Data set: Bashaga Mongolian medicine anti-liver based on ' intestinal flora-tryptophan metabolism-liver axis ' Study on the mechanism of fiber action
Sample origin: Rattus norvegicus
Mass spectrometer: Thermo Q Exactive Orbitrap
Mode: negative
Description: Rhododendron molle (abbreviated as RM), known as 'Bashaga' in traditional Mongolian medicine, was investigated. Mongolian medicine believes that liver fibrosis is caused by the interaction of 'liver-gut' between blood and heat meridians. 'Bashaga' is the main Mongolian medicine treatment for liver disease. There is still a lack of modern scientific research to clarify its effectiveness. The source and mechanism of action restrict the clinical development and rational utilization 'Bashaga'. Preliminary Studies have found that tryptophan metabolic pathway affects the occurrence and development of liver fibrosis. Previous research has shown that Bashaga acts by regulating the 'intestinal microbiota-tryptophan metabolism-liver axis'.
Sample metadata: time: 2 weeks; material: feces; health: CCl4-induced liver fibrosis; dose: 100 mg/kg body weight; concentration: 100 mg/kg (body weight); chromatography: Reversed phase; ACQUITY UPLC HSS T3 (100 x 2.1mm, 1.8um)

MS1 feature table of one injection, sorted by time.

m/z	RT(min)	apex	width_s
281.034	2.84	2.8e5	10
234.007	2.84	2.8e5	10
223.028	2.84	2.8e5	10
277.039	2.84	2.7e5	13
279.018	2.84	2.7e5	10
200.056	2.84	2.5e5	16
272.078	2.84	2.4e5	10
253.039	2.84	2.4e5	15
250.039	2.84	2.4e5	10
278.034	2.84	2.4e5	13
221.012	2.84	2.3e5	10
273.073	2.84	2.2e5	10
170.045	2.84	2.1e5	23
210.088	2.84	1.9e5	8
278.124	2.84	1.9e5	10
267.054	2.84	1.8e5	17
340.151	2.84	1.8e5	10
266.089	2.84	1.8e5	6
209.012	2.84	1.7e5	14
234.098	2.84	1.7e5	13
218.066	2.84	1.7e5	10
325.114	2.84	1.6e5	8
311.080	2.84	1.6e5	13
415.172	2.84	1.6e5	13
205.071	2.84	1.6e5	13
243.098	2.84	1.5e5	20
235.028	2.84	1.5e5	23
240.099	2.84	1.5e5	15
203.055	2.84	1.5e5	15
275.078	2.84	1.5e5	10
515.125	2.84	1.4e5	8
228.098	2.84	1.4e5	14
293.034	2.84	1.4e5	15
230.012	2.84	1.3e5	13
257.114	2.84	1.3e5	19
287.125	2.84	1.3e5	17
244.082	2.84	1.3e5	21
265.039	2.84	1.3e5	23
306.119	2.84	1.3e5	8
677.177	2.84	1.3e5	8
262.093	2.84	1.2e5	18
249.007	2.84	1.2e5	13
316.151	2.84	1.2e5	19
319.096	2.84	1.2e5	15
298.177	2.84	1.2e5	10
300.055	2.84	1.2e5	13
258.062	2.84	1.1e5	10
263.023	2.84	1.1e5	17
349.161	2.84	1.0e5	13
177.076	2.84	1.0e5	10
321.076	2.84	1.0e5	10
271.130	2.84	1.0e5	25
233.066	2.84	1.0e5	13
215.055	2.84	1.0e5	27
210.077	2.84	9.7e4	34
259.093	2.84	9.7e4	16
217.119	2.84	9.6e4	21
199.072	2.84	9.6e4	8
328.151	2.84	9.0e4	15
308.045	2.84	8.6e4	17
185.045	2.84	8.5e4	32
347.055	2.84	8.4e4	8
189.040	2.84	8.3e4	17
297.145	2.84	8.1e4	15
204.033	2.84	7.9e4	15
267.018	2.84	7.6e4	14
164.034	2.84	7.6e4	13
336.076	2.84	7.4e4	15
130.050	2.84	7.2e4	12
350.110	2.84	7.1e4	10
269.034	2.84	6.9e4	15
304.104	2.84	6.7e4	15
270.062	2.84	6.6e4	17
241.119	2.84	6.5e4	15
289.104	2.84	6.5e4	13
333.130	2.84	6.4e4	10
257.067	2.84	6.4e4	17
244.028	2.84	6.3e4	17
235.082	2.84	6.2e4	15
226.083	2.84	6.2e4	13
301.140	2.84	5.8e4	15
307.013	2.84	5.8e4	17
387.042	2.84	5.6e4	8
331.115	2.84	5.1e4	16
108.044	2.88	5.1e5	10
276.018	2.88	3.1e5	10
281.971	2.88	2.7e5	13
255.135	2.88	1.9e5	15
291.995	2.88	1.8e5	17
214.071	2.88	1.8e5	17
120.044	2.88	1.8e5	13
249.098	2.88	1.5e5	13
239.059	2.88	1.5e5	13
285.109	2.88	1.5e5	21
174.076	2.88	1.4e5	13
209.048	2.88	1.3e5	13
180.052	2.88	1.3e5	13
136.039	2.88	1.3e5	17
186.040	2.88	1.2e5	13
277.086	2.88	1.2e5	13
346.162	2.88	1.1e5	10
283.130	2.88	9.5e4	23
239.036	2.88	9.4e4	10
215.103	2.88	9.4e4	15
306.065	2.88	8.0e4	19
315.120	2.88	7.8e4	21
197.092	2.88	6.9e4	13
130.086	2.88	6.5e4	19
251.104	2.88	6.3e4	25
312.055	2.88	6.2e4	18
140.034	2.88	4.6e4	27
262.039	2.91	5.2e5	10
226.035	2.91	4.5e5	8
214.017	2.91	4.3e5	8
220.028	2.91	3.8e5	13
264.968	2.91	3.8e5	8
303.120	2.91	2.2e5	16
298.060	2.91	2.1e5	10
264.055	2.91	2.1e5	10
283.049	2.91	2.1e5	10
191.092	2.91	2.1e5	13
273.109	2.91	1.7e5	13
417.097	2.91	1.6e5	8
237.044	2.91	1.6e5	25
295.049	2.91	1.5e5	17
247.082	2.91	1.3e5	15
234.044	2.91	1.1e5	17
286.003	2.91	1.1e5	8
339.076	2.91	1.0e5	15
276.109	2.91	1.0e5	17
289.086	2.91	1.0e5	15
257.078	2.91	1.0e5	17
248.114	2.91	9.9e4	10
224.056	2.91	9.9e4	17
323.171	2.91	9.8e4	13
159.065	2.91	9.4e4	30
330.167	2.91	9.3e4	10
292.050	2.91	9.3e4	23
260.023	2.91	8.6e4	19
353.172	2.91	8.5e4	10
205.017	2.91	8.5e4	15
369.131	2.91	8.5e4	23
196.061	2.91	8.3e4	25
326.136	2.91	8.2e4	15
125.034	2.91	8.2e4	15
237.088	2.91	8.1e4	15
317.135	2.91	7.6e4	19
261.098	2.91	7.6e4	19
267.099	2.91	7.1e4	30
254.103	2.91	7.0e4	17
304.050	2.91	6.8e4	21
208.061	2.91	6.5e4	28
341.090	2.91	6.0e4	13
227.103	2.91	5.6e4	25
233.012	2.95	4.4e5	8
138.018	2.95	2.4e5	8
235.118	2.95	2.0e5	13
279.054	2.95	1.7e5	25
287.088	2.95	1.7e5	15
288.055	2.95	1.5e5	10
215.139	2.95	1.5e5	10
255.098	2.95	1.4e5	19
211.072	2.95	1.3e5	19
242.067	2.95	1.3e5	21
219.087	2.95	1.1e5	13
247.028	2.95	1.1e5	19
276.055	2.95	1.0e5	17
212.056	2.95	9.7e4	23
256.083	2.95	9.1e4	30
225.088	2.95	8.9e4	32
228.051	2.95	8.9e4	19
308.080	2.95	8.7e4	21
175.060	2.95	8.2e4	17
245.066	2.95	8.1e4	23
387.141	2.95	7.2e4	8
279.135	2.95	7.2e4	13
282.109	2.95	7.0e4	17
344.182	2.95	7.0e4	13
322.060	2.95	7.0e4	19
239.067	2.95	6.9e4	17
155.034	2.95	6.7e4	15
274.039	2.95	6.4e4	36
421.081	2.95	6.1e4	10
267.135	2.95	6.0e4	27
337.060	2.95	5.9e4	19
281.114	2.95	5.5e4	34
288.109	2.95	5.0e4	8
259.083	2.95	4.5e4	13
284.077	2.95	4.2e4	13
295.086	2.98	5.1e5	13
246.098	2.98	4.3e5	8
329.135	2.98	1.2e5	15
401.102	2.98	1.1e5	11
243.051	2.98	1.1e5	19
301.997	2.98	1.1e5	11
255.992	2.98	1.0e5	15
244.119	2.98	1.0e5	30
429.097	2.98	8.3e4	8
358.198	2.98	8.3e4	17
303.018	2.98	7.1e4	21
182.081	2.98	5.3e4	19
114.055	2.98	4.5e4	13
219.033	2.98	4.4e4	19
164.071	3.01	4.5e5	15
258.098	3.01	3.5e5	11
230.960	3.01	2.5e5	8
231.039	3.01	2.4e5	11
161.081	3.01	2.2e5	15
230.103	3.01	2.1e5	13
188.092	3.01	2.1e5	17
271.094	3.01	1.8e5	11
334.141	3.01	1.7e5	8
178.050	3.01	1.6e5	8
193.017	3.01	1.5e5	23
289.050	3.01	1.4e5	13
226.072	3.01	1.3e5	21
244.130	3.01	1.2e5	11
299.125	3.01	1.1e5	19
218.012	3.01	1.1e5	19
168.066	3.01	1.0e5	25
253.075	3.01	1.0e5	17
221.048	3.01	9.7e4	28
362.055	3.01	9.3e4	13
320.089	3.01	8.4e4	17
143.034	3.01	8.3e4	8
231.020	3.01	8.1e4	13
270.098	3.01	7.7e4	19
113.023	3.01	7.5e4	21
353.136	3.01	7.5e4	11
213.957	3.01	7.4e4	17
303.055	3.01	7.0e4	30
273.062	3.01	4.9e4	11
232.028	3.05	5.3e5	13
162.019	3.05	3.8e5	8
251.059	3.05	2.7e5	17
187.108	3.05	2.6e5	11
277.129	3.05	2.3e5	17
299.080	3.05	2.3e5	11
173.045	3.05	2.3e5	17
323.081	3.05	2.2e5	19
269.114	3.05	2.2e5	15
171.065	3.05	2.1e5	15
307.176	3.05	1.9e5	11
305.070	3.05	1.8e5	32
321.155	3.05	1.7e5	17
231.135	3.05	1.7e5	8
201.124	3.05	1.4e5	11
258.146	3.05	1.4e5	11
229.083	3.05	1.4e5	11
263.150	3.05	1.4e5	13
255.054	3.05	1.4e5	13
249.044	3.05	1.3e5	21
205.108	3.05	1.3e5	13
150.055	3.05	1.2e5	19
213.088	3.05	1.1e5	23
281.089	3.05	1.1e5	8
312.120	3.05	1.1e5	11
314.125	3.05	1.0e5	9
286.093	3.05	8.9e4	25
333.029	3.05	8.8e4	29
341.135	3.05	8.7e4	25
158.081	3.05	8.5e4	15
290.125	3.05	8.2e4	15
367.106	3.05	8.1e4	17
217.071	3.05	8.1e4	32
290.071	3.05	7.5e4	15
272.023	3.05	7.4e4	8
297.109	3.05	7.4e4	19
364.151	3.05	7.2e4	13
272.114	3.05	5.7e4	26
368.156	3.05	5.3e4	13
263.114	3.05	4.8e4	17
322.094	3.05	4.2e4	19
219.123	3.09	5.2e5	13
269.151	3.09	4.8e5	9
273.134	3.09	3.0e5	11
253.119	3.09	3.0e5	13
273.098	3.09	2.2e5	17
200.092	3.09	2.2e5	13
187.097	3.09	2.1e5	15
321.065	3.09	1.5e5	17
191.038	3.09	1.5e5	11
231.033	3.09	1.5e5	21
227.140	3.09	1.3e5	11
333.076	3.09	1.3e5	13
202.108	3.09	1.2e5	13
363.075	3.09	8.4e4	17
302.172	3.09	7.8e4	13
338.089	3.09	7.7e4	15
263.077	3.09	7.6e4	32
212.043	3.09	7.4e4	9
375.039	3.09	5.2e4	13
193.053	3.09	4.8e4	11
295.130	3.09	4.3e4	15
268.083	3.09	4.2e4	11
176.034	3.12	3.1e5	13
214.108	3.12	2.4e5	13
260.114	3.12	1.6e5	11
193.097	3.12	1.5e5	9
395.171	3.12	1.4e5	9
317.034	3.12	1.3e5	17
319.140	3.12	1.2e5	17
240.051	3.12	1.1e5	9
293.151	3.12	1.0e5	15
159.030	3.12	9.8e4	15
317.124	3.12	8.8e4	21
236.056	3.12	7.0e4	19
246.044	3.12	6.4e4	32
216.124	3.12	6.1e4	9
411.086	3.12	6.0e4	11
362.100	3.12	4.7e4	26
109.039	3.12	4.7e4	19
342.167	3.12	4.5e4	25
267.091	3.16	5.0e5	9
263.060	3.16	4.7e5	11
201.022	3.16	4.3e5	9
303.156	3.16	4.0e5	13
259.130	3.16	3.5e5	11
301.094	3.16	3.2e5	9
305.971	3.16	2.9e5	9
293.070	3.16	2.4e5	15
229.155	3.16	2.3e5	13
205.061	3.16	2.2e5	9
284.114	3.16	1.9e5	15
228.033	3.16	1.8e5	9
229.071	3.16	1.5e5	23
247.118	3.16	1.5e5	11
311.125	3.16	1.5e5	11
349.096	3.16	1.5e5	26
365.136	3.16	1.4e5	6
259.028	3.16	1.4e5	17
289.039	3.16	1.3e5	21
269.078	3.16	1.2e5	13
499.127	3.16	1.1e5	11
228.087	3.16	1.1e5	23
215.049	3.16	1.1e5	13
397.223	3.16	1.0e5	15
306.164	3.16	9.0e4	17
319.049	3.16	8.8e4	23
443.228	3.16	8.2e4	30
148.039	3.16	7.8e4	13
287.059	3.16	7.8e4	6
285.146	3.16	7.6e4	11
333.065	3.16	7.3e4	19
309.146	3.16	6.9e4	11
536.207	3.16	6.9e4	9
225.076	3.16	6.8e4	15
190.050	3.16	6.6e4	17
212.092	3.16	6.0e4	30
122.060	3.16	5.7e4	13
477.179	3.16	5.6e4	15
154.061	3.16	5.6e4	42
347.171	3.16	5.6e4	26
261.007	3.16	5.0e4	29
169.050	3.16	4.6e4	24
349.187	3.16	4.4e4	11
383.092	3.19	3.2e5	15
124.039	3.19	2.9e5	13
323.161	3.19	2.8e5	11
297.066	3.19	2.5e5	9
216.087	3.19	2.5e5	32
311.169	3.19	2.1e5	23
198.076	3.19	1.9e5	23
254.067	3.19	1.9e5	19
238.072	3.19	1.4e5	13
282.044	3.19	1.3e5	11
179.034	3.19	1.1e5	11
210.040	3.19	9.2e4	15
283.093	3.19	8.6e4	25
256.119	3.19	8.5e4	9
327.111	3.19	8.2e4	15
519.143	3.19	7.9e4	11
166.050	3.19	7.2e4	42
361.161	3.19	6.5e4	15
303.135	3.19	6.5e4	9
112.039	3.19	5.6e4	9
350.088	3.19	4.9e4	13
287.113	3.19	4.7e4	30
310.093	3.19	4.1e4	19
276.099	3.23	4.6e5	11
241.071	3.23	2.9e5	11
273.044	3.23	2.6e5	11
232.119	3.23	1.2e5	15
293.114	3.23	1.1e5	9
295.166	3.23	6.9e4	11
175.097	3.26	5.2e5	11
187.060	3.26	3.4e5	26
341.062	3.26	2.7e5	11
295.097	3.26	2.1e5	9
435.130	3.26	1.3e5	11
269.024	3.26	1.3e5	6
286.003	3.26	1.3e5	9
195.069	3.26	1.1e5	9
230.996	3.26	8.9e4	15
185.081	3.26	8.5e4	36
385.107	3.26	8.4e4	15
325.185	3.26	7.4e4	24
242.103	3.26	7.2e4	26
243.899	3.26	7.0e4	13
337.041	3.26	6.5e4	15
